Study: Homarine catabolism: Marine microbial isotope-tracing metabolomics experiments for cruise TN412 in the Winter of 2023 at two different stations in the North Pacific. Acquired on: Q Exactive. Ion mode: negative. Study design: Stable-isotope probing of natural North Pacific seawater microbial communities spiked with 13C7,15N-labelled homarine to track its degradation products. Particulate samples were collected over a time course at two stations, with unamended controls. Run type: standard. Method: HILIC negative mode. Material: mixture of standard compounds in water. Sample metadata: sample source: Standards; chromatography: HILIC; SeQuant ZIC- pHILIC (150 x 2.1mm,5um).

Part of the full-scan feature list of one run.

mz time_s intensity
91.029 550 1.7e5
92.024 550 1.1e5
130.040 550 1.0e5
120.056 550 9.1e4
105.045 550 8.6e4
131.035 550 7.6e4
148.025 550 7.4e4
148.051 550 6.9e4
118.040 550 6.6e4
163.062 550 5.9e4
188.093 550 3.6e4
61.027 551 9.4e4
188.939 551 8.3e4
194.939 551 7.6e4
166.957 551 4.6e4
122.967 552 8.9e4
138.019 552 7.3e4
134.972 552 4.3e4
111.019 552 3.0e4
312.011 553 7.0e4
235.953 553 4.2e4
390.189 553 3.5e4
206.046 554 1.7e5
272.019 554 8.6e4
174.954 555 6.8e4
155.946 555 2.9e4
156.943 556 7.8e4
221.154 556 4.8e4
250.037 557 6.6e4
228.932 557 5.5e4
377.983 557 3.1e4
118.008 557 2.4e4
228.070 558 6.1e4
355.098 558 5.1e4
222.915 558 4.0e4
232.924 560 5.0e4
162.959 561 9.5e4
226.960 561 4.2e4
103.998 562 1.1e5
242.104 562 4.0e4
78.966 564 4.1e4
61.002 565 2.0e5
151.025 565 1.4e5
283.980 565 5.1e4
61.011 565 4.5e4
124.001 565 3.5e4
199.170 566 6.0e4
146.024 566 5.3e4
135.035 566 3.8e4
96.984 567 3.9e4
510.123 567 3.8e4
178.015 568 1.1e5
327.067 568 1.1e5
140.918 568 6.3e4
142.916 568 4.7e4
277.054 569 1.9e5
293.176 569 5.3e4
339.904 569 6.6e4
339.028 569 5.9e4
223.000 569 5.8e4
311.989 570 1.1e5
368.042 570 6.2e4
171.138 570 5.4e4
139.022 570 5.1e4
157.012 570 4.5e4
349.111 571 2.1e5
212.132 571 6.9e4
328.925 571 5.7e4
87.008 572 5.4e4
79.956 573 1.6e5
61.017 574 1.7e5
316.015 575 7.2e4
101.060 576 1.7e5
432.145 576 5.3e4
129.055 577 6.3e4
162.959 577 5.2e4
366.090 578 1.3e5
82.960 578 4.7e4
242.103 578 4.0e4
332.994 579 1.2e5
136.990 579 1.0e5
117.018 579 6.9e4
212.876 579 6.3e4
156.001 579 1.4e5
141.000 579 1.4e5
275.104 580 6.1e4
176.983 581 1.4e5
61.004 581 8.9e4
328.968 581 7.6e4
239.140 581 5.1e4
170.027 581 4.1e4
210.059 582 1.7e5
128.034 582 1.6e5
438.094 582 9.3e4
471.106 582 8.4e4
86.024 582 6.0e4
112.998 582 5.1e4
504.203 582 4.7e4
72.008 582 4.6e4
337.079 583 6.7e4
96.969 583 5.0e4
61.010 583 5.0e4
493.173 584 6.7e4
283.629 584 5.4e4
587.158 584 5.2e4
61.027 585 9.3e4
576.207 585 8.2e4
148.112 585 7.0e4
211.278 585 5.4e4
226.960 585 3.8e4
107.035 586 2.1e5
83.024 586 1.9e5
109.040 586 1.8e5
92.024 586 8.8e4
78.918 586 4.1e4
304.067 587 2.0e5
141.000 587 1.5e5
339.904 588 4.9e4
344.059 590 8.9e4
565.176 590 8.2e4
184.007 590 7.2e4
268.104 592 9.9e4
61.027 592 9.3e4
206.103 592 7.3e4
272.019 592 4.6e4
364.088 593 4.2e4
96.984 593 3.1e4
82.960 594 5.3e4
143.071 594 4.0e4
235.121 595 8.3e4
250.037 595 4.7e4
248.057 595 4.4e4
166.957 595 4.2e4
129.055 596 5.1e4
377.142 596 4.5e4
156.942 596 4.4e4
188.939 596 3.9e4
162.959 597 7.9e4
80.011 597 5.7e4
80.916 597 5.5e4
284.268 598 7.2e4
157.086 598 3.2e4
118.050 598 2.7e4
194.939 599 5.4e4
144.975 599 4.8e4
173.957 600 7.1e4
174.954 600 5.2e4
124.006 600 2.9e4
226.044 601 6.4e4
328.925 601 5.4e4
199.170 602 6.0e4
135.035 602 3.2e4
109.040 604 1.4e5
142.063 604 3.4e4
130.086 604 3.3e4
181.059 605 1.6e5
352.155 605 1.1e5
171.138 605 6.4e4
163.048 605 4.2e4
195.051 605 3.3e4
203.041 606 6.7e4
315.033 607 1.1e5
61.027 607 9.5e4
225.049 607 6.4e4
330.111 607 6.3e4
566.240 607 5.0e4
250.036 607 3.3e4
123.901 608 8.2e4
151.039 608 4.6e4
119.034 609 5.7e4
114.935 609 4.4e4
565.236 609 1.7e5
322.115 611 1.4e5
228.070 611 6.5e4
96.008 611 3.5e4
284.075 612 8.8e4
220.083 612 4.8e4
162.959 612 4.0e4
96.959 612 3.7e4
125.899 612 3.3e4
304.104 614 2.0e5
141.000 614 1.3e5
202.072 614 1.2e5
423.162 614 1.0e5
107.035 614 8.3e4
135.029 614 7.0e4
132.056 614 4.4e4
96.969 616 8.9e4
246.057 617 4.2e4
145.123 617 3.4e4
208.934 618 1.1e5
210.932 618 6.4e4
109.040 618 6.4e4
477.080 618 5.1e4
61.005 618 4.4e4
346.872 619 4.7e4
462.139 619 4.0e4
112.998 619 3.2e4
96.984 619 3.1e4
61.002 620 1.2e5
